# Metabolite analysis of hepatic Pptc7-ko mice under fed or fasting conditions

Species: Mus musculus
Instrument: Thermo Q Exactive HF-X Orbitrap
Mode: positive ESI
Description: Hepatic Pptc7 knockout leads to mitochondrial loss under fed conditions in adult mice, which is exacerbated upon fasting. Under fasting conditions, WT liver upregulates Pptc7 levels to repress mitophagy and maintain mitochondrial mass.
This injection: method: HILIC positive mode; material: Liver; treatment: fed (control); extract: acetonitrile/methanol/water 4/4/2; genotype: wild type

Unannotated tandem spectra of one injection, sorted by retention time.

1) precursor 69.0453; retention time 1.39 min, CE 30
**Intense** 69.045

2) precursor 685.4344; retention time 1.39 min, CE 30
**Faint** 670.412
**Intense** 685.435

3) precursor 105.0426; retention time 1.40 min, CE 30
**Intense** 79.055, 89.011

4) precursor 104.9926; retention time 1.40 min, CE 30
**Moderate** 64.016, 75.909, 77.039, 94.027, 104.992
**Intense** 61.085, 79.055, 95.050, 103.054

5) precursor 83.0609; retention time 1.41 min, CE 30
**Faint** 55.055, 56.050
**Intense** 83.061

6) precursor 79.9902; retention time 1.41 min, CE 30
**Moderate** 53.003
**Intense** 53.039

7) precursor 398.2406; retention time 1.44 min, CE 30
**Faint** 398.434
**Intense** 398.241

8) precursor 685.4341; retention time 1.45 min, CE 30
**Faint** 670.413
**Intense** 685.435

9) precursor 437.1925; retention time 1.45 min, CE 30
**Faint** 303.120
**Intense** 437.193

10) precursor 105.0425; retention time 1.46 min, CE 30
**Intense** 60.899, 68.879

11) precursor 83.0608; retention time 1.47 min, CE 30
**Faint** 55.055, 56.050
**Intense** 83.061

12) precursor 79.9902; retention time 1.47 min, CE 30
**Intense** 53.039

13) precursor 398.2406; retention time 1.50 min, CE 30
**Faint** 398.434
**Intense** 398.241

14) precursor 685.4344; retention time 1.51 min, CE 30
**Faint** 670.412
**Intense** 685.435

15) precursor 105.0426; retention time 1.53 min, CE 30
**Intense** 50.469, 52.464, 67.928, 71.527, 74.374, 85.635

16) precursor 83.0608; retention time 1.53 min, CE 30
**Faint** 55.055, 56.050
**Intense** 83.061

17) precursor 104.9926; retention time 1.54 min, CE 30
**Intense** 79.055, 89.110, 103.054

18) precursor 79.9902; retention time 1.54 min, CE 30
**Moderate** 70.877
**Intense** 53.039

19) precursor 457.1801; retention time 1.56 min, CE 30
**Faint** 106.069, 421.203
**Intense** 457.180

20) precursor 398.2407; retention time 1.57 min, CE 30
**Faint** 398.434
**Intense** 398.241

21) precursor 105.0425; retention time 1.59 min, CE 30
**Moderate** 68.057
**Intense** 79.055, 103.055

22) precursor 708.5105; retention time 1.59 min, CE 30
**Moderate** 439.202, 607.390
**Intense** 495.265, 551.328

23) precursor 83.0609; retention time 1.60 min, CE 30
**Faint** 55.055, 56.050
**Intense** 83.061

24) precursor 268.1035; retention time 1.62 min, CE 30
**Intense** 136.062

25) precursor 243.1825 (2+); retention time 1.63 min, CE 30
**Faint** 57.071, 62.061, 81.070, 164.609, 215.151, 324.217
**Moderate** 85.065, 102.092, 123.117, 173.123, 193.640, 202.107, 243.183, 302.196, 345.238
**Intense** 193.138

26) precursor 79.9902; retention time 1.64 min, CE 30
**Moderate** 71.042
**Intense** 53.039

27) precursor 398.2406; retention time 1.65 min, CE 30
**Intense** 398.241

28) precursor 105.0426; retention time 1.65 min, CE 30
**Intense** 57.992, 59.975, 85.965, 103.054

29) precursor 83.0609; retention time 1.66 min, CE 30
**Faint** 55.055, 56.050
**Intense** 83.061

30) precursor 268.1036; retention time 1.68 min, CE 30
**Intense** 136.062
